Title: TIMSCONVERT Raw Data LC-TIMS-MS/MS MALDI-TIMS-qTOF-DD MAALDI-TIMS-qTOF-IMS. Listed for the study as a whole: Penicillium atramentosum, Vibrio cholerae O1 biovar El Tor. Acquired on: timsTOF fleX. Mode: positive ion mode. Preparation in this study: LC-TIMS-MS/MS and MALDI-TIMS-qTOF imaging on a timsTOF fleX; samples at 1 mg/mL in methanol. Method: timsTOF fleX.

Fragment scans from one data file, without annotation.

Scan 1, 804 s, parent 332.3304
332.3329/1.000; 119.0848/0.043; 98.0952/0.039; 240.2680/0.034; 240.2729/0.030; 241.2734/0.025

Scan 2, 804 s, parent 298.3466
298.3482/1.000; 298.3510/0.261; 228.2244/0.032

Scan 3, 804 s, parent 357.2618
357.2647/1.000; 357.2617/0.532; 119.0762/0.007

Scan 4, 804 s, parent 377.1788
377.1797/1.000; 377.1828/0.380; 377.1766/0.236; 132.9886/0.107; 303.1468/0.073; 163.0157/0.061; 239.9840/0.060; 303.2431/0.037

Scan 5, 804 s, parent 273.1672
273.1691/1.000; 273.1665/0.363; 257.0384/0.143

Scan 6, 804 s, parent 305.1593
305.1614/1.000; 305.1586/0.674; 305.1642/0.250; 305.1531/0.224; 305.1255/0.077

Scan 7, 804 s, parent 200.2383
200.2408/1.000; 200.2386/0.772; 116.1440/0.077; 116.1457/0.062; 117.1493/0.014

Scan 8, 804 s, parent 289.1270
289.1292/1.000; 289.1265/0.171; 111.0227/0.102; 158.9675/0.055

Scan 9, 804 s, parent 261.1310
261.1336/1.000; 261.1310/0.374; 105.0720/0.081

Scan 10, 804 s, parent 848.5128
198.0909/1.000; 117.0962/0.989; 848.5006/0.933; 95.0884/0.876; 97.1022/0.865; 213.1137/0.854; 846.2512/0.787; 173.1560/0.742; 115.1159/0.730; 133.0907/0.708; 105.0736/0.685; 824.8737/0.629; 117.0911/0.607; 117.0945/0.607; 117.1099/0.596; 848.5098/0.596; 848.5144/0.596; 425.2974/0.584; 95.0499/0.562; 832.4980/0.483; 115.1142/0.472; 147.1053/0.371; 199.0953/0.337; 848.5236/0.281

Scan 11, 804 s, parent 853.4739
853.4793/1.000; 853.4747/0.631; 853.4655/0.517; 851.5875/0.508; 853.4839/0.464; 853.4700/0.435; 142.1680/0.214; 830.8801/0.214; 301.2184/0.203; 851.9196/0.203; 836.5472/0.201; 851.1956/0.188; 453.3180/0.179; 752.8306/0.179; 851.0757/0.168; 829.5915/0.163; 851.9103/0.161; 851.2509/0.157; 231.1967/0.150; 831.1853/0.150; 201.1138/0.148; 772.5870/0.146; 117.0979/0.143; 149.0649/0.143; 676.4622/0.141

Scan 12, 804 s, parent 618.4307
618.4301/1.000; 618.4341/0.501; 618.4380/0.408; 616.4589/0.294; 307.2353/0.199; 616.9259/0.197; 514.6653/0.194; 417.2505/0.192; 162.1251/0.188; 538.1143/0.188; 260.1641/0.186; 616.4236/0.184; 616.9024/0.184; 616.1333/0.182; 616.9063/0.182; 97.1022/0.180; 359.2598/0.180; 388.2686/0.180; 358.9184/0.169; 278.2147/0.163

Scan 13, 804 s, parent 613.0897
613.0893/1.000; 490.4955/0.430; 613.0971/0.419; 611.4275/0.363; 173.1581/0.351; 301.2211/0.249; 117.0928/0.232; 99.1183/0.222; 101.0963/0.212; 494.2650/0.212; 607.4133/0.210; 197.2267/0.201; 173.1560/0.195; 233.1712/0.193; 214.1577/0.191; 579.3453/0.187; 428.2878/0.180; 99.0853/0.178; 488.8484/0.178; 613.0932/0.174; 407.2847/0.170; 185.1364/0.168

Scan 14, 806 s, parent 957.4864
99.0821/1.000; 115.1142/0.540; 954.8416/0.513; 173.1581/0.496; 957.4998/0.496; 117.0945/0.452; 175.1350/0.395; 117.0928/0.373; 231.1991/0.373; 957.4949/0.364; 113.1357/0.338; 102.1014/0.303; 676.2567/0.298; 101.0629/0.290; 97.1038/0.259; 775.5812/0.175; 115.0447/0.154; 955.5156/0.149; 118.1468/0.140; 957.4803/0.105; 626.3345/0.044

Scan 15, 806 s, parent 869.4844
869.4857/1.000; 869.4764/0.904; 869.4904/0.757; 99.0790/0.533; 835.0487/0.456; 117.0928/0.423; 302.7067/0.404; 357.7727/0.379; 849.5688/0.364; 360.2549/0.353; 129.0939/0.338; 867.5576/0.331; 103.0858/0.302; 101.0979/0.294; 133.0907/0.279; 173.1518/0.276; 866.6223/0.276; 115.1142/0.272; 118.0970/0.268; 115.0752/0.261; 300.2346/0.261; 867.0969/0.239; 97.1022/0.232; 380.1502/0.228; 849.5735/0.221; 157.1239/0.210; 131.0711/0.202; 175.1350/0.202; 610.4354/0.202; 867.5948/0.195; 867.9393/0.191; 99.0821/0.188; 621.4401/0.169; 869.4810/0.165; 147.1034/0.162; 305.1393/0.162

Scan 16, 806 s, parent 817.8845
815.5371/1.000; 803.7697/0.977; 117.0911/0.823; 115.1159/0.677; 159.1389/0.669; 99.0853/0.646; 817.8945/0.646; 117.0979/0.615; 99.1199/0.608; 817.8855/0.608; 708.8333/0.600; 815.5326/0.600; 816.2368/0.562; 127.1514/0.539; 628.9118/0.531; 117.0945/0.523; 97.1022/0.492; 101.0613/0.492; 131.1091/0.492; 815.8711/0.492; 129.0921/0.454; 816.2413/0.454; 811.4041/0.446; 816.2322/0.446; 232.1997/0.431; 115.1125/0.423; 815.1987/0.400; 815.5281/0.377; 803.4786/0.354; 133.0888/0.300

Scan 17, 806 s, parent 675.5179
675.5172/1.000; 675.5254/0.719; 673.4979/0.203; 673.5103/0.123; 673.5184/0.119; 95.0884/0.114; 145.0883/0.072; 321.2493/0.069; 95.0853/0.065; 138.1346/0.064; 111.1176/0.059; 606.5139/0.054; 105.0363/0.051; 355.2931/0.048; 107.0886/0.047; 202.1528/0.046; 291.2343/0.045; 639.5255/0.043; 125.0980/0.040; 138.1030/0.031; 673.9573/0.011; 291.0671/0.008

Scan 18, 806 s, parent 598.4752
200.2430/1.000; 200.2408/0.811; 200.2386/0.321; 200.2363/0.210; 201.2461/0.169; 598.4808/0.169; 255.2023/0.136; 95.0915/0.134; 201.2439/0.131; 199.1823/0.126; 201.2394/0.096; 525.4584/0.096; 118.0798/0.058; 200.1245/0.025

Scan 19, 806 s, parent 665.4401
101.0613/1.000; 121.0676/0.604; 665.4390/0.464; 112.1227/0.341; 173.1227/0.314; 651.4495/0.314; 665.4471/0.304; 661.4988/0.295; 245.1796/0.277; 173.1185/0.268; 193.1270/0.245; 659.4357/0.245; 663.4756/0.241; 662.3892/0.236; 217.1815/0.232; 639.4855/0.209; 647.4787/0.209; 661.4948/0.209; 663.4675/0.209; 663.4431/0.182; 199.1689/0.164; 590.4360/0.141; 649.5311/0.132; 461.3509/0.109; 647.4425/0.109; 658.4744/0.091; 538.2243/0.050; 473.2556/0.045; 628.5116/0.045

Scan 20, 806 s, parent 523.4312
523.4355/1.000; 523.4282/0.358; 478.4885/0.103; 207.1078/0.101; 367.3167/0.101; 507.4206/0.093; 482.4061/0.087; 386.1852/0.083; 391.2324/0.074; 97.1022/0.018

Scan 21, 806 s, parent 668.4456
668.4508/1.000; 666.4626/0.358; 666.8012/0.286; 666.7931/0.249; 527.0898/0.233; 426.5139/0.229; 476.5823/0.221; 433.8062/0.217; 666.7033/0.199; 141.0923/0.179; 653.9244/0.179; 217.1326/0.169; 115.1108/0.155; 289.2394/0.155; 453.8397/0.147; 103.0777/0.141; 330.2447/0.131; 115.1159/0.125; 98.0701/0.123; 407.2815/0.121; 494.6656/0.121; 469.3002/0.113; 633.9390/0.095; 440.9115/0.066; 145.1226/0.064; 302.1708/0.054

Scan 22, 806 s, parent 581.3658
581.3630/1.000; 581.3706/0.936; 581.3668/0.427; 581.3592/0.316; 581.3745/0.220; 579.3682/0.128; 521.3406/0.101; 179.0295/0.087; 574.4490/0.083; 578.4138/0.083; 214.1253/0.079; 575.4153/0.074; 579.4024/0.063; 442.1667/0.059; 579.3529/0.045; 116.9937/0.022; 579.4100/0.016

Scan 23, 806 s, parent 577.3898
577.3919/1.000; 132.0444/0.086; 298.1708/0.078; 177.1316/0.074; 559.4250/0.068; 158.9655/0.047; 510.1153/0.046; 433.2633/0.028; 575.2902/0.022

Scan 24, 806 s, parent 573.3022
573.3058/1.000; 573.3096/0.487; 202.1258/0.156; 573.3020/0.137; 112.0156/0.123; 429.2957/0.117; 101.0629/0.105; 507.1466/0.058; 571.2946/0.031

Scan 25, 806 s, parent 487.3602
487.3647/1.000; 487.3542/0.534; 471.3325/0.288; 121.0658/0.159; 128.1476/0.152; 155.0686/0.131; 299.1704/0.105; 401.2637/0.072

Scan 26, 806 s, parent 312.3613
312.3642/1.000; 312.3698/0.810; 312.3670/0.448; 312.3614/0.319; 312.3726/0.212; 312.2553/0.010

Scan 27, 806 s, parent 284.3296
284.3341/1.000; 284.3315/0.866; 284.3368/0.667; 284.3288/0.204; 284.3394/0.163; 284.3075/0.062; 284.2488/0.027

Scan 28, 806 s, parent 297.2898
297.2928/1.000; 297.2874/0.888; 198.2177/0.783; 198.2289/0.671; 297.2901/0.513; 186.2260/0.382; 254.2918/0.296; 212.2379/0.237

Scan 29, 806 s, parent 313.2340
313.2362/1.000; 108.0901/0.134; 182.0232/0.063

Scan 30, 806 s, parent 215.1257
215.1277/1.000; 215.1301/0.658; 215.1254/0.479; 215.1324/0.204; 215.1347/0.201; 215.1903/0.020

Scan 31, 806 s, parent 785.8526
785.8514/1.000; 133.0888/0.435; 785.8603/0.404; 783.8593/0.388; 784.2000/0.381; 784.2088/0.376; 783.8681/0.369; 784.2044/0.357; 173.1601/0.293; 358.9184/0.246; 145.1264/0.241; 347.2845/0.236; 115.1142/0.222; 784.1956/0.222; 785.8559/0.201; 783.7796/0.196; 301.2184/0.192; 555.3957/0.180; 785.8470/0.173; 325.6972/0.161; 97.0960/0.154; 187.1371/0.154; 101.0979/0.151; 131.0747/0.149

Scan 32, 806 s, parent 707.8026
707.8071/1.000; 706.1558/0.858; 707.8029/0.844; 115.1142/0.710; 706.1516/0.596; 705.8157/0.580; 705.8241/0.495; 115.1125/0.436; 705.7905/0.351; 243.1795/0.326; 707.7987/0.286; 353.2022/0.276; 235.1347/0.274; 706.0004/0.258; 707.7945/0.235; 488.5899/0.233; 500.6833/0.229; 117.0945/0.227; 705.9501/0.223; 117.0928/0.211; 330.2303/0.209; 411.9606/0.209; 663.9112/0.203; 702.8045/0.197; 706.1474/0.197; 101.0979/0.191; 577.4033/0.191

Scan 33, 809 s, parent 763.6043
102.1285/1.000; 763.6088/0.729; 101.0724/0.536; 102.1333/0.491; 102.0934/0.469; 127.1157/0.378; 109.0996/0.374; 761.5840/0.351; 423.3020/0.297; 761.6276/0.297; 130.1627/0.279; 123.1175/0.270; 227.2062/0.266; 763.5957/0.266; 97.1022/0.261; 658.5068/0.239; 761.5535/0.225; 745.6631/0.180; 421.2627/0.117; 200.2386/0.095; 727.5727/0.090; 229.2282/0.059

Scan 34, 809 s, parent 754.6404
754.6440/1.000; 754.6397/0.352; 101.0963/0.343; 148.0383/0.319; 716.4308/0.291; 107.9685/0.277; 99.1183/0.258; 235.1953/0.249; 99.1167/0.239; 754.6354/0.193; 658.5149/0.122; 685.4642/0.122; 737.6155/0.052

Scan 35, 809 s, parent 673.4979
673.5062/1.000; 673.4979/0.281; 673.5020/0.266; 97.1022/0.117; 163.1549/0.101; 109.1029/0.099; 271.3230/0.090; 566.4739/0.090; 384.3242/0.087; 161.1366/0.085; 655.5256/0.082; 671.5759/0.068; 659.4276/0.061; 671.5022/0.060; 671.5350/0.055; 631.3792/0.045; 507.4064/0.029; 630.3750/0.014

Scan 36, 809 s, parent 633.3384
633.3463/1.000; 633.3423/0.556; 633.3343/0.461; 633.3383/0.439; 633.3303/0.280; 112.0608/0.138; 156.0778/0.134; 343.9120/0.123; 127.0409/0.116; 156.0797/0.110; 170.0941/0.106; 361.2484/0.094; 128.0475/0.086; 475.2964/0.083; 631.3395/0.069; 421.3211/0.065; 631.3236/0.061; 631.4070/0.037; 594.1858/0.033

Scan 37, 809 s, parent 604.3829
604.3870/1.000; 177.1295/0.947; 602.3956/0.589; 475.2344/0.500; 604.3792/0.498; 177.1316/0.411; 604.3909/0.401; 163.0782/0.318; 121.0658/0.304; 121.0676/0.296; 604.3831/0.289; 177.1337/0.208; 208.1074/0.168; 532.3088/0.164; 531.2921/0.138; 178.1341/0.136; 263.1651/0.136; 163.0742/0.134; 602.8301/0.126; 263.1677/0.119; 587.3643/0.117; 165.0842/0.115; 178.1362/0.113; 121.0693/0.109; 531.2958/0.103; 588.3605/0.099; 476.2374/0.097; 163.0722/0.095; 207.1374/0.095; 475.2413/0.087; 539.8093/0.087; 533.4908/0.085; 207.1055/0.079; 475.2448/0.077; 207.1010/0.075; 476.2892/0.059

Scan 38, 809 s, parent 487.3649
487.3612/1.000; 487.3647/0.875; 487.3577/0.386; 359.2089/0.207; 485.3434/0.165; 487.3682/0.155; 360.2129/0.137; 409.2772/0.133; 443.1841/0.127; 299.1649/0.123; 471.3427/0.123; 471.3325/0.119; 471.3290/0.105; 471.3359/0.072; 359.2119/0.058; 474.2566/0.024

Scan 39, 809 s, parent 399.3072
399.3129/1.000; 399.3066/0.508; 343.2207/0.102; 271.1617/0.095; 307.2574/0.095; 383.2963/0.066; 109.1045/0.065; 357.2050/0.050

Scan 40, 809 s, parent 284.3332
284.3341/1.000; 116.1065/0.140
